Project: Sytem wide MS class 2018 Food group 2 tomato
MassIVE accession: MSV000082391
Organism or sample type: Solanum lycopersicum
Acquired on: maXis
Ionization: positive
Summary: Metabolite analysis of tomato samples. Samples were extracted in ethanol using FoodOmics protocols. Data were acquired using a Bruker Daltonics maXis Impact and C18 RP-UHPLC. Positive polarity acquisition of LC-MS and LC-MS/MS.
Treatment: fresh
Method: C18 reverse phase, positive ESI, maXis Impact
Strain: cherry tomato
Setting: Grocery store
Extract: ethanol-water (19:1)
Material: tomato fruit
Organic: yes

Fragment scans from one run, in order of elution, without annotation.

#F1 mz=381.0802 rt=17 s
#Peak m/z;rel. int.
381.0799;36
204.0571;25
203.0530;1000
200.0444;179
191.0394;111
189.0102;26
170.0344;46
164.0345;36
161.0282;30
155.0295;34
131.0187;25
129.0200;23

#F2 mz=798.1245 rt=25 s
#Peak m/z;rel. int.
623.0322;35
622.0288;212
178.1063;29
177.1032;179
161.0795;129
160.0767;1000

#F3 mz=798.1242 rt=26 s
#Peak m/z;rel. int.
623.0289;31
622.0273;177
178.1060;22
177.1034;174
161.0797;132
160.0768;1000

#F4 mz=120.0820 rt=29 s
#Peak m/z;rel. int.
120.0813;180
118.0678;68
117.0601;26
106.0515;27
105.0465;117
104.0597;123
103.0558;1000
102.0478;80
95.0515;70
92.0595;32
91.0558;446
81.0345;25
77.0427;48
65.0418;26

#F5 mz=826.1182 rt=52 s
#Peak m/z;rel. int.
624.0341;22
623.0323;178
622.0290;1000
206.0996;22
205.0979;112
189.0737;32
188.0709;287
146.0610;25

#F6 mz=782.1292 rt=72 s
#Peak m/z;rel. int.
623.0319;68
622.0281;226
162.1122;29
161.1089;145
145.0830;112
144.0819;1000

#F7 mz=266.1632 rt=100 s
#Peak m/z;rel. int.
222.1139;174
172.9552;35
165.0569;110
137.0549;41
129.1409;33
124.0484;74
123.0449;1000
112.1137;130
105.0354;36
84.0834;47

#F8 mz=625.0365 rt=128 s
#Peak m/z;rel. int.
623.0312;172
622.0282;1000
558.0165;45
540.0061;115
477.9896;46
475.9932;26
455.9864;24
393.9709;26

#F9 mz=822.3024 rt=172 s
#Peak m/z;rel. int.
822.3032;74
498.1928;123
480.1903;41
339.1044;206
321.1010;84
203.0531;67
178.0586;146
177.0550;1000
160.0987;70
145.0276;161
142.0865;127

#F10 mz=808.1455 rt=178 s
#Peak m/z;rel. int.
622.0331;63
188.1285;131
187.1238;1000
177.0564;43
171.0999;132
170.0963;655
158.0983;503
145.0297;45

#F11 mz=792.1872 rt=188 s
#Peak m/z;rel. int.
634.1394;276
633.1404;1000
409.1892;230
334.0606;243
331.1009;431
303.0501;634
227.1257;126

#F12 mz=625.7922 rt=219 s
#Peak m/z;rel. int.
624.0334;172
623.0317;1000
622.0283;547
559.0212;45
558.0142;42
541.0086;98
540.0046;101
536.2635;31
535.7614;63
477.9889;49
475.9921;49
457.2026;29
455.9836;29
331.9512;31

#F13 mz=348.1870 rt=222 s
#Peak m/z;rel. int.
294.1901;40
293.1883;203
223.1154;86
222.1133;801
221.1285;31
216.1218;47
202.1079;56
166.0556;30
165.0551;132
137.0580;78
136.0781;42
124.0456;65
123.0456;1000
112.1160;32

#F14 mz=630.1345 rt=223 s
#Peak m/z;rel. int.
503.0508;179
485.0380;111
476.0776;90
419.0268;205
395.0305;254
377.0181;294
334.0631;265
331.0997;828
325.0341;195
324.0251;93
304.0515;171
303.0496;1000
219.0191;206
203.0253;81

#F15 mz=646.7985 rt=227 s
#Peak m/z;rel. int.
557.2722;223
556.7656;419
542.7557;203
542.2539;203
527.2565;245
526.7551;374
512.7437;220
512.2452;397
457.7087;515
457.2054;1000
273.2227;199
255.2115;198
149.0983;241
135.0808;246

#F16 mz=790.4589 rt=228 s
#Peak m/z;rel. int.
774.4539;118
773.4515;520
772.4477;1000
756.4402;59
755.4389;259
754.4381;489
610.3935;119
594.3870;66
593.3881;318
592.3853;906
436.2792;70
435.2749;164
256.2162;54
255.2117;182

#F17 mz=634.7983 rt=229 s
#Peak m/z;rel. int.
633.1443;92
626.2942;171
625.7922;223
617.7892;57
617.2910;191
616.7827;128
592.3826;99
544.7664;126
536.7673;227
536.2643;627
535.7601;1000
457.7073;232
457.2057;438
145.0494;59

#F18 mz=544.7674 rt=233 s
#Peak m/z;rel. int.
544.7705;57
537.2619;60
536.7684;155
536.2627;666
535.7616;1000
458.2102;98
457.7062;216
457.2058;547
430.3298;136

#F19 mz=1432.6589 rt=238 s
#Peak m/z;rel. int.
1432.6599;1000
1373.6528;75
1372.6361;96
1292.6047;17
1269.5875;17
1268.5878;22
1210.5734;19
1108.5416;26
1090.5342;28
1048.5295;29
1030.5039;25
412.3216;27
163.0623;18
145.0519;34

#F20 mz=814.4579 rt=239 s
#Peak m/z;rel. int.
814.4595;1000
812.4423;976
755.4357;353
754.4384;787
753.4252;380
752.4216;899
634.3918;120
632.3797;153
592.3841;269
591.3727;129
590.3701;281
574.3738;227
573.3631;132
572.3594;248

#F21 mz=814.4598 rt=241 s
#Peak m/z;rel. int.
814.4592;1000
756.4457;107
755.4418;443
754.4380;925
652.4069;57
635.3993;60
634.3954;141
593.3889;101
592.3854;259
575.3777;104
574.3748;254
545.3481;102
435.2739;79
255.2114;74

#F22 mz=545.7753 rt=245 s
#Peak m/z;rel. int.
537.2661;126
536.7645;254
536.2622;514
535.7608;936
528.7667;97
528.2641;305
527.7640;395
527.2539;49
458.7127;54
458.2089;171
457.7070;487
457.2073;1000
255.2083;58
161.1343;160

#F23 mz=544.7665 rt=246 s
#Peak m/z;rel. int.
544.7672;58
537.2672;54
536.7650;260
536.2629;705
535.7612;1000
512.2426;43
458.2078;76
457.7077;264
457.2061;497
448.3417;62
430.3333;84
255.2107;66
161.1334;115
145.0502;41

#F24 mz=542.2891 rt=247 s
#Peak m/z;rel. int.
537.2666;35
536.7635;94
536.2615;312
535.7614;1000
527.7579;31
527.2509;61
526.7583;41
458.2079;32
457.7082;160
457.2065;435
430.3332;76
255.2110;49
161.1348;96
145.0506;30

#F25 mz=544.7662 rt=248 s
#Peak m/z;rel. int.
544.7686;52
536.7626;177
536.2629;599
535.7620;1000
458.2071;65
457.7107;271
457.2058;534
448.3440;50
431.3284;49
430.3340;60
273.2223;50
255.2135;79
161.1334;161
145.0474;53

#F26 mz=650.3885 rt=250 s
#Peak m/z;rel. int.
650.3904;686
634.3935;134
633.3773;139
632.3845;125
593.3941;323
592.3842;866
591.3739;409
590.3658;1000
574.3701;236
572.3592;237
545.3451;162
543.3273;178
255.2099;182
253.1962;209

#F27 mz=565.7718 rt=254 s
#Peak m/z;rel. int.
565.7745;225
556.7702;160
536.7654;201
536.2612;767
535.7599;1000
527.7561;209
527.2576;474
526.7549;534
518.2469;87
512.7450;122
512.2430;86
457.7066;203
457.2032;435
161.1338;135

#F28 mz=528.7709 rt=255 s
#Peak m/z;rel. int.
528.7713;1000
520.7639;52
520.2587;60
519.7682;119
463.7606;27
458.2032;28
457.7049;89
457.2027;117
417.3662;22
416.3524;89
340.2483;29
161.1359;34
115.0380;25
97.0289;22

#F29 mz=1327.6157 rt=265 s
#Peak m/z;rel. int.
580.3957;160
579.3927;433
577.3710;189
418.3399;345
417.3369;863
416.3215;240
415.3207;1000
399.3263;116
397.3100;144
325.1117;91
295.1018;278
163.0605;135
145.0507;120
115.0408;135

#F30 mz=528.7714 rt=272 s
#Peak m/z;rel. int.
528.7709;1000
526.2482;55
520.7546;39
520.2701;89
519.7638;118
463.2522;33
462.7507;30
458.2105;28
457.7121;84
457.2064;93
416.3551;56
161.1341;37
145.0517;45
124.1166;29

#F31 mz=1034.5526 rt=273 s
#Peak m/z;rel. int.
1034.5514;1000
416.3485;43

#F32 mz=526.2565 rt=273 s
#Peak m/z;rel. int.
520.2615;414
463.2465;309
457.2085;1000

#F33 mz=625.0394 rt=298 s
#Peak m/z;rel. int.
623.0317;171
622.0291;1000
558.0161;31
540.0060;105
477.9883;48
393.9716;25

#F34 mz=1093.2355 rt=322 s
#Peak m/z;rel. int.
1093.2330;499
1064.7258;76
1064.4749;95
272.1608;119
254.1498;74
244.0923;91
229.1552;158
187.1457;203
171.1151;135
143.1189;363
136.0746;428
116.0725;1000
86.0990;392
70.0672;86

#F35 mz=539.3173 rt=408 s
#Peak m/z;rel. int.
484.2512;172
483.2490;1000
337.2712;209
184.0759;40
146.9838;218
104.1089;330
86.0981;47

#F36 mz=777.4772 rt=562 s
#Peak m/z;rel. int.
777.4799;1000
721.4754;52
347.0927;132
331.0982;84
184.0750;175

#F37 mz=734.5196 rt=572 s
#Peak m/z;rel. int.
734.5177;1000

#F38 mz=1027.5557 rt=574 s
#Peak m/z;rel. int.
962.5881;41
961.5735;174
960.5750;695
960.4569;23
959.5731;1000
721.3362;23
682.3463;34
681.3415;40
333.1523;24

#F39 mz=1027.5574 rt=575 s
#Peak m/z;rel. int.
1025.7406;34
962.5678;68
961.5785;221
960.5741;593
959.5730;1000
681.3565;34

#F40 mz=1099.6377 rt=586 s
#Peak m/z;rel. int.
1099.6415;1000
226.9522;49

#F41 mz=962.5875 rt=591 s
#Peak m/z;rel. int.
962.5901;1000
799.5314;15
736.5365;25
684.3666;23
683.3630;79
682.3434;22
681.3495;61

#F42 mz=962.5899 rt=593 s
#Peak m/z;rel. int.
962.5905;1000
799.5325;20
736.5311;23
684.3647;23
683.3619;79
682.3525;29
681.3464;72

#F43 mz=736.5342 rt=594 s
#Peak m/z;rel. int.
736.5341;1000
482.3092;7

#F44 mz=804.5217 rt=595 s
#Peak m/z;rel. int.
758.5162;46
745.4797;24
739.5427;24
738.5457;141
737.5370;575
736.5339;1000

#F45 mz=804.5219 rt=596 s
#Peak m/z;rel. int.
759.5236;38
758.5234;25
745.4811;34
738.5417;112
737.5380;538
736.5347;1000

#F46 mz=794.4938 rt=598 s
#Peak m/z;rel. int.
739.5463;31
738.5406;108
737.5369;564
736.5348;1000

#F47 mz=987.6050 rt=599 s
#Peak m/z;rel. int.
987.6017;1000
825.5513;16
736.5396;29
709.3718;22
682.3506;21
681.3509;41

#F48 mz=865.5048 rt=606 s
#Peak m/z;rel. int.
820.5095;24
819.4979;25
800.5207;29
799.5219;130
798.5219;540
797.5176;1000
559.2897;29
520.2971;44
519.2960;104

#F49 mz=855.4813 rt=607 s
#Peak m/z;rel. int.
800.5255;28
799.5262;95
798.5180;619
797.5175;1000
797.4305;31
519.2918;132
441.2975;39

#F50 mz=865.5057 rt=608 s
#Peak m/z;rel. int.
819.4924;34
800.5303;38
799.5236;141
798.5204;545
797.5189;1000
559.2894;32
520.2975;42
519.2936;108

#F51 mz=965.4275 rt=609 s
#Peak m/z;rel. int.
963.6008;136
799.5256;117
798.5209;500
797.5170;1000
519.2956;82
64.0298;49

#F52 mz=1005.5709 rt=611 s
#Peak m/z;rel. int.
959.5623;26
940.5914;52
939.5880;159
938.5894;524
937.5864;1000
681.3549;23

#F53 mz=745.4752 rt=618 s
#Peak m/z;rel. int.
745.4742;1000
743.4917;63
624.4997;45
621.4835;51
601.5244;61
599.5086;44
489.2357;60
467.2512;158
443.2542;66
301.2126;91
195.0045;83
184.8923;62
148.9985;101

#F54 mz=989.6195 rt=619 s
#Peak m/z;rel. int.
989.6197;1000
925.5822;27
783.4738;23
681.3440;23
226.9572;32

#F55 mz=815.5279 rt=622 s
#Peak m/z;rel. int.
815.5270;1000
812.4816;36
748.5090;24
747.4761;31
746.4738;82
745.4769;185
377.2619;47

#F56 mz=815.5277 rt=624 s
#Peak m/z;rel. int.
815.5302;1000
747.4807;23
746.4763;38
745.4779;103
646.4736;15
461.2472;28
377.2672;65
369.2449;16

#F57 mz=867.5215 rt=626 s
#Peak m/z;rel. int.
822.5250;24
821.5200;42
802.5413;21
801.5389;161
800.5358;557
799.5338;1000
561.3068;22
521.3107;59
519.2917;39

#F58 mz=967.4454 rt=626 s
#Peak m/z;rel. int.
802.5428;30
801.5375;121
800.5372;469
799.5331;1000
521.3107;41
519.2958;35

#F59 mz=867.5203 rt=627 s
#Peak m/z;rel. int.
802.5357;24
801.5415;129
800.5372;546
799.5339;1000
561.3016;20
559.2857;25
521.3076;50
520.2938;27
519.2941;51

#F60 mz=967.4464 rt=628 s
#Peak m/z;rel. int.
801.5369;177
800.5389;590
799.5332;1000
745.4709;54
519.2843;53
226.9533;37

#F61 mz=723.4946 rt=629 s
#Peak m/z;rel. int.
723.4906;624
721.4998;65
599.4938;61
598.4896;316
597.4861;640
577.5108;84
576.5146;131
575.5042;307
468.2538;56
467.2558;119
443.2583;93
239.2410;55
150.0042;55
148.9985;1000

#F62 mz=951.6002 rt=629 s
#Peak m/z;rel. int.
951.5999;1000
681.3426;48
429.3299;57

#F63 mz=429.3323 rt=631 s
#Peak m/z;rel. int.
429.3320;1000
226.9571;47
177.0942;34
165.0943;117
158.9644;62
90.9800;67

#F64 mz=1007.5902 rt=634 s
#Peak m/z;rel. int.
961.5676;25
942.6055;50
941.6055;205
940.6044;662
939.6012;1000
745.4861;27

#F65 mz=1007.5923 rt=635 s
#Peak m/z;rel. int.
941.6066;142
940.6080;562
939.6031;1000
837.5244;31
745.4837;34

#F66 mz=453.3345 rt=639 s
#Peak m/z;rel. int.
453.3343;134
205.0462;50
195.9687;50
188.0399;133
187.0363;1000
184.8947;75

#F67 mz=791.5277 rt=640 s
#Peak m/z;rel. int.
791.5293;1000
789.5812;31
788.5920;38
437.2502;31
378.2669;24
377.2672;68
226.9534;28
216.9239;24
90.9790;26

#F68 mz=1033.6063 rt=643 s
#Peak m/z;rel. int.
987.6278;32
968.6259;42
967.6334;165
966.6245;595
965.6176;1000

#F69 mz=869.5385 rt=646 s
#Peak m/z;rel. int.
824.5366;20
823.5341;37
804.5598;28
803.5572;128
802.5513;577
801.5501;1000
522.3091;23
521.3082;94

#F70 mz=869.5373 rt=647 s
#Peak m/z;rel. int.
823.5330;40
804.5668;47
803.5538;119
802.5540;484
801.5488;1000
745.4682;30
521.3071;52
519.2921;23

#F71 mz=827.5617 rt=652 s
#Peak m/z;rel. int.
827.5662;1000
549.3410;66
520.2966;43
519.2896;161
226.9494;77
218.9191;32
216.0015;39

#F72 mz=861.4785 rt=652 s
#Peak m/z;rel. int.
861.4794;1000
859.5641;51
859.0791;59
858.0769;58
745.4891;51
639.4916;51
636.4695;66
605.2356;78
352.8972;60
226.9521;127
216.9248;83

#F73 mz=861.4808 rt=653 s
#Peak m/z;rel. int.
861.4786;1000
858.2081;67
745.4667;54
639.5015;48
605.2346;109
583.2538;128
226.9533;136

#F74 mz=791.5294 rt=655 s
#Peak m/z;rel. int.
791.5286;1000
789.5792;44
788.6029;25
616.5031;19
615.4922;33
536.2906;40
535.2909;145
512.2954;17
511.2859;60
317.8745;14
226.9539;21

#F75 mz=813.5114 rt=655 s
#Peak m/z;rel. int.
813.5096;1000
746.4705;155
745.4792;322
557.2660;192
533.2695;69
226.9510;50

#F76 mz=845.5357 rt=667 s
#Peak m/z;rel. int.
799.5357;26
780.5593;23
779.5525;102
778.5540;514
777.5483;1000
522.3165;24
497.3033;26

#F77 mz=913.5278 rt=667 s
#Peak m/z;rel. int.
779.5535;144
778.5507;589
777.5504;1000
746.4722;40
745.4882;44
497.3048;64
216.9235;29

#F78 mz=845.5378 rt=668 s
#Peak m/z;rel. int.
842.5455;51
779.5649;169
778.5518;525
777.5493;1000
521.3123;102
497.3098;69

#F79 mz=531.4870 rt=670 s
#Peak m/z;rel. int.
531.4871;1000
529.4027;23
226.9503;47
195.9695;27
158.9648;109
90.9787;57

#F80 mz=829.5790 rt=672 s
#Peak m/z;rel. int.
829.5824;1000
522.3127;59
521.3116;158
317.8766;69
226.9530;83
216.9222;88

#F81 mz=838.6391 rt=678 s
#Peak m/z;rel. int.
838.6356;1000
768.4776;40
767.4676;51
707.4144;37
263.9592;44
226.9540;179

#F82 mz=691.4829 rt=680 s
#Peak m/z;rel. int.
691.4824;1000
689.5162;25
689.4477;28
584.4791;29
583.4852;90
317.8819;58
284.1150;22
226.9503;59
216.9223;28
167.0111;43
158.9626;27
148.9983;425

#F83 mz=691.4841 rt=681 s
#Peak m/z;rel. int.
691.4839;1000
689.5247;27
584.4885;53
583.4841;94
565.4686;21
317.8809;77
295.8917;40
284.1145;32
226.9507;57
216.9221;44
195.9736;27
167.0090;55
158.9623;28
148.9980;607

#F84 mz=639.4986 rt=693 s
#Peak m/z;rel. int.
639.4969;1000
337.2756;120
283.2619;69

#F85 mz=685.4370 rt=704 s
#Peak m/z;rel. int.
685.4367;1000

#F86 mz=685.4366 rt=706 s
#Peak m/z;rel. int.
685.4365;1000
317.8792;5

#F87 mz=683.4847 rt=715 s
#Peak m/z;rel. int.
617.5009;51
616.5026;430
615.5701;83
615.4961;1000
368.9511;81
317.8783;52
295.9024;81
263.9581;46

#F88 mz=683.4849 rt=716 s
#Peak m/z;rel. int.
617.5044;80
616.5715;29
616.4993;458
615.4974;1000
559.5181;35
436.9503;28
408.9423;33
90.9792;51

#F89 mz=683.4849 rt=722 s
#Peak m/z;rel. int.
617.5028;117
616.4995;439
615.4966;1000
337.2765;22
90.9783;33

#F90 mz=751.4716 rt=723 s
#Peak m/z;rel. int.
749.5389;29
617.5040;100
616.5009;475
615.4973;1000
90.9777;36

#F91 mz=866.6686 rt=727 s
#Peak m/z;rel. int.
866.6715;1000
864.4999;63
863.4980;122
226.9520;95
